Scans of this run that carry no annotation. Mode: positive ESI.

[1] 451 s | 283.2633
  89.059, 31
  95.083, 35
  97.104, 47
  107.094, 60
  133.084, 31
  190.870, 45
  235.125, 28
  242.255, 35
  259.867, 25
  283.266, 1000

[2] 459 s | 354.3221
  77.005, 267
  95.082, 137
  117.073, 130
  130.950, 116
  247.239, 116
  251.281, 110
  313.298, 110
  331.303, 1000
  332.312, 209
  349.316, 294

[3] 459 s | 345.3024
  83.091, 111
  97.104, 67
  99.046, 93
  164.149, 105
  221.242, 90
  247.955, 85
  257.240, 79
  283.265, 1000
  284.269, 143
  327.201, 76

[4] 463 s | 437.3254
  95.085, 87
  98.984, 158
  124.090, 44
  167.105, 38
  190.949, 41
  216.185, 65
  227.202, 41
  283.259, 42
  435.301, 39
  437.327, 1000

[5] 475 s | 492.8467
  81.067, 56
  89.060, 108
  133.089, 44
  177.115, 115
  199.175, 41
  297.278, 59
  311.297, 1000
  312.299, 146
  313.299, 58
  435.359, 42

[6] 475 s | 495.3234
  81.070, 32
  89.061, 70
  131.072, 48
  133.088, 73
  177.111, 69
  311.294, 576
  312.296, 105
  484.843, 40
  493.338, 30
  495.325, 1000

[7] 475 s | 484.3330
  89.063, 153
  95.084, 92
  177.116, 102
  221.138, 71
  311.295, 1000
  312.300, 150
  313.299, 74
  481.268, 53
  481.321, 53
  481.356, 73

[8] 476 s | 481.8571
  87.048, 83
  133.087, 139
  135.125, 79
  177.112, 85
  188.104, 70
  267.272, 145
  270.143, 77
  311.297, 1000
  312.301, 228
  480.307, 147

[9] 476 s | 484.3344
  85.102, 144
  89.061, 174
  133.087, 193
  185.135, 95
  210.113, 106
  228.206, 120
  284.266, 133
  311.293, 1000
  312.297, 204
  420.470, 98

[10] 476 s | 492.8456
  87.047, 141
  89.060, 100
  95.084, 106
  109.099, 109
  133.090, 161
  251.055, 109
  254.144, 141
  311.295, 1000
  312.295, 232
  484.331, 97

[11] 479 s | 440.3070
  85.099, 914
  87.044, 811
  89.060, 448
  98.983, 535
  159.114, 431
  248.982, 500
  311.287, 1000
  383.274, 466
  419.026, 431
  423.227, 569

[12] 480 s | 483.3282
  115.110, 80
  133.091, 74
  175.134, 85
  311.292, 89
  312.297, 89
  357.129, 74
  421.231, 72
  421.409, 70
  480.561, 118
  483.333, 1000

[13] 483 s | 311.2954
  88.078, 91
  89.040, 28
  97.066, 31
  98.104, 29
  135.110, 24
  181.159, 25
  271.283, 21
  273.882, 21
  285.175, 27
  311.297, 1000

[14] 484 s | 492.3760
  148.060, 92
  175.123, 62
  283.259, 189
  310.338, 81
  311.297, 1000
  311.781, 70
  312.296, 284
  319.821, 78
  372.382, 76
  490.532, 68

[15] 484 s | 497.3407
  231.089, 18
  311.299, 22
  337.218, 17
  385.821, 16
  475.407, 19
  481.299, 17
  494.533, 19
  494.570, 127
  495.580, 64
  497.346, 1000

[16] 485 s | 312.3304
  83.086, 79
  88.077, 54
  91.054, 81
  126.969, 76
  153.126, 48
  169.160, 48
  293.805, 52
  302.363, 54
  310.312, 74
  312.328, 1000

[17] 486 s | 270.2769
  85.103, 1000
  98.098, 964
  213.118, 572
  227.258, 893

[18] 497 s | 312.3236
  83.086, 34
  115.078, 42
  131.089, 44
  151.866, 40
  269.307, 51
  270.283, 44
  284.210, 74
  312.327, 1000

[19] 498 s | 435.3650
  98.985, 1000
  116.997, 120
  162.140, 48
  165.989, 58
  194.997, 87
  210.992, 64
  213.009, 64
  281.097, 81
  353.143, 52
  433.297, 145

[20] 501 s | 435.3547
  85.101, 60
  98.985, 1000
  116.998, 60
  164.132, 64
  198.995, 64
  212.977, 78
  213.006, 55
  216.999, 106
  357.222, 62
  433.298, 216

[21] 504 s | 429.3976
  109.102, 1000
  110.106, 125
  127.113, 208
  267.268, 52
  318.014, 47
  389.298, 58
  393.374, 54
  411.384, 82
  427.250, 46
  427.298, 140

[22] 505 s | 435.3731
  79.020, 79
  98.985, 1000
  143.039, 87
  167.077, 98
  197.977, 122
  200.989, 89
  218.003, 84
  267.164, 171
  366.701, 89
  433.299, 260

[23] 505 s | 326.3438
  90.977, 113
  218.040, 57
  226.219, 46
  232.027, 44
  263.245, 69
  266.287, 49
  271.081, 49
  284.289, 68
  285.298, 193
  326.344, 1000

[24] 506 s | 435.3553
  98.985, 1000
  104.107, 102
  109.104, 57
  113.130, 89
  153.005, 74
  163.150, 65
  194.991, 99
  210.995, 149
  317.160, 60
  433.293, 136

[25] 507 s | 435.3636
  98.986, 1000
  116.996, 52
  160.915, 35
  179.005, 37
  197.013, 59
  198.990, 45
  229.001, 66
  267.165, 58
  281.095, 28
  433.295, 142

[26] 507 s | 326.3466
  81.073, 97
  89.061, 82
  107.092, 106
  112.114, 85
  219.047, 82
  284.296, 1000
  284.933, 88
  284.968, 97
  285.298, 421
  326.345, 442

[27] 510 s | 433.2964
  98.985, 1000
  166.953, 75
  180.981, 162
  194.997, 126
  197.977, 96
  199.991, 180
  210.995, 114
  213.006, 120
  228.996, 123
  248.017, 99

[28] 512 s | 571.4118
  115.111, 250
  214.154, 104
  231.193, 98
  233.176, 109
  376.189, 76
  384.738, 82
  423.279, 80
  532.325, 82
  568.559, 152
  569.404, 1000

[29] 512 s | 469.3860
  117.055, 101
  141.166, 86
  302.139, 77
  325.179, 74
  333.690, 116
  466.533, 650
  467.234, 128
  467.331, 110
  467.546, 142
  469.390, 1000

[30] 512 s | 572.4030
  81.033, 251
  149.134, 108
  173.152, 157
  185.134, 197
  243.179, 185
  371.235, 117
  569.353, 140
  569.400, 1000
  570.406, 453
  572.402, 120

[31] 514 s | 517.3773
  117.092, 165
  208.906, 81
  339.325, 140
  349.258, 81
  357.227, 127
  469.321, 81
  514.421, 211
  515.312, 283
  515.356, 1000
  515.549, 99

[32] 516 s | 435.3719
  98.986, 1000
  179.002, 85
  180.982, 89
  197.013, 56
  198.989, 123
  223.128, 49
  231.017, 56
  267.175, 108
  433.294, 259
  433.824, 52

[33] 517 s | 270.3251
  186.108, 589
  228.058, 589
  231.107, 1000
  252.049, 1000

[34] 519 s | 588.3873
  117.091, 193
  130.091, 118
  173.150, 118
  227.196, 150
  248.075, 124
  283.281, 124
  301.207, 137
  585.913, 127
  586.406, 154
  588.383, 1000

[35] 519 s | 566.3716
  108.089, 168
  183.170, 190
  227.200, 1000
  228.206, 150
  281.293, 137
  282.281, 695
  310.312, 467
  530.981, 159
  563.363, 424
  566.367, 489

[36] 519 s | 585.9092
  117.093, 595
  117.865, 397
  221.138, 364
  227.203, 512
  272.158, 281
  371.241, 314
  546.815, 339
  558.016, 1000
  582.396, 570
  582.869, 455

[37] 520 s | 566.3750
  184.188, 103
  227.199, 294
  281.296, 97
  282.278, 283
  309.327, 111
  310.311, 331
  311.308, 144
  327.337, 117
  563.327, 125
  566.376, 1000

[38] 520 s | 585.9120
  117.092, 542
  173.157, 482
  178.897, 458
  227.199, 1000
  239.160, 446
  323.215, 434
  558.015, 578
  582.856, 470
  583.368, 952
  585.904, 711

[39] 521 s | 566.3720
  132.080, 62
  227.199, 274
  228.208, 159
  282.280, 188
  310.311, 162
  311.310, 73
  563.392, 69
  564.394, 119
  564.556, 104
  566.371, 1000

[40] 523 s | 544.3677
  117.094, 488
  227.195, 1000
  228.204, 425
  244.170, 650
  255.233, 425
  271.004, 375
  302.221, 438
  387.234, 412
  493.948, 425
  542.551, 400

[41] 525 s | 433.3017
  98.986, 1000
  116.997, 132
  179.005, 114
  180.975, 124
  198.991, 249
  213.008, 181
  229.001, 159
  263.092, 92
  431.330, 84
  433.297, 435

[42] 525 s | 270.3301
  85.103, 1000
  114.014, 552
  114.136, 586
  147.088, 793
  185.063, 827
  268.700, 552

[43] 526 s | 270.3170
  95.088, 43
  114.068, 41
  136.046, 45
  149.055, 40
  189.106, 36
  196.128, 50
  233.185, 34
  235.203, 38
  270.317, 1000

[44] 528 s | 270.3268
  85.102, 719
  147.011, 719
  151.110, 625
  186.040, 688
  195.138, 1000
  233.231, 813

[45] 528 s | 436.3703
  98.985, 1000
  119.002, 56
  213.012, 71
  214.005, 49
  230.997, 49
  267.169, 90
  417.321, 48
  433.282, 58
  434.279, 62
  434.323, 49

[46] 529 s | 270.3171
  99.113, 37
  123.116, 40
  149.121, 37
  203.111, 46
  207.086, 49
  252.236, 25
  270.318, 1000

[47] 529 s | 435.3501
  90.977, 49
  98.985, 1000
  133.089, 37
  210.993, 50
  213.015, 57
  214.991, 72
  222.093, 42
  228.995, 75
  267.170, 43
  433.302, 151

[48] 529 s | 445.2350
  95.083, 277
  168.069, 277
  209.010, 241
  225.044, 241
  292.279, 410
  315.294, 277
  329.205, 373
  353.231, 313
  400.248, 446
  443.330, 1000

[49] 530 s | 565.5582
  281.296, 136
  282.282, 1000
  299.011, 148
  299.315, 151
  310.310, 499
  311.318, 252
  556.607, 158
  562.327, 199
  563.371, 129
  565.564, 909

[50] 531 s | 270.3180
  115.060, 89
  163.142, 55
  176.153, 35
  210.150, 52
  270.315, 1000

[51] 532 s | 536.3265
  147.115, 133
  189.161, 69
  253.043, 106
  281.265, 98
  282.280, 1000
  283.282, 177
  299.299, 131
  309.106, 133
  421.231, 191
  477.294, 214

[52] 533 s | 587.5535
  108.086, 194
  110.120, 78
  137.104, 105
  229.145, 116
  542.387, 91
  551.949, 83
  558.011, 116
  584.930, 89
  585.425, 169
  587.548, 1000

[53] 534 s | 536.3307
  139.114, 90
  253.051, 120
  281.296, 107
  282.215, 93
  282.277, 1000
  299.311, 127
  365.162, 112
  417.182, 85
  419.235, 147
  533.352, 93

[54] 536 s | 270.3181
  111.080, 45
  127.152, 89
  186.091, 75
  189.107, 66
  209.245, 98
  270.315, 1000

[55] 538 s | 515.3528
  86.063, 69
  253.047, 69
  256.261, 209
  258.233, 74
  258.302, 96
  365.156, 71
  380.365, 69
  512.405, 91
  512.497, 176
  515.360, 1000

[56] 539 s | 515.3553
  139.075, 83
  189.131, 94
  190.906, 103
  282.980, 100
  364.209, 81
  470.325, 97
  512.503, 117
  513.399, 108
  513.519, 161
  515.354, 1000

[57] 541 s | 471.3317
  140.041, 73
  155.109, 90
  162.899, 94
  245.113, 87
  363.170, 69
  439.400, 80
  443.276, 62
  450.476, 87
  468.203, 118
  471.331, 1000

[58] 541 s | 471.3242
  98.985, 59
  162.903, 59
  163.137, 71
  213.873, 51
  219.174, 49
  240.926, 49
  247.131, 47
  305.133, 51
  412.178, 49
  471.331, 1000

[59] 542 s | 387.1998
  205.192, 122
  232.218, 93
  283.132, 90
  339.351, 139
  341.196, 117
  342.768, 78
  357.821, 78
  385.259, 224
  385.297, 112
  387.197, 1000

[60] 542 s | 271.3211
  85.101, 241
  139.086, 250
  195.144, 315
  211.028, 259
  271.318, 1000

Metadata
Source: Homo sapiens
Mass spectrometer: maXis impact HD
Sample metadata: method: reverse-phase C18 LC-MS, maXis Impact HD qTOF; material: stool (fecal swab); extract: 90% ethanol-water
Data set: American Gut Phase 1 - Metabolomics
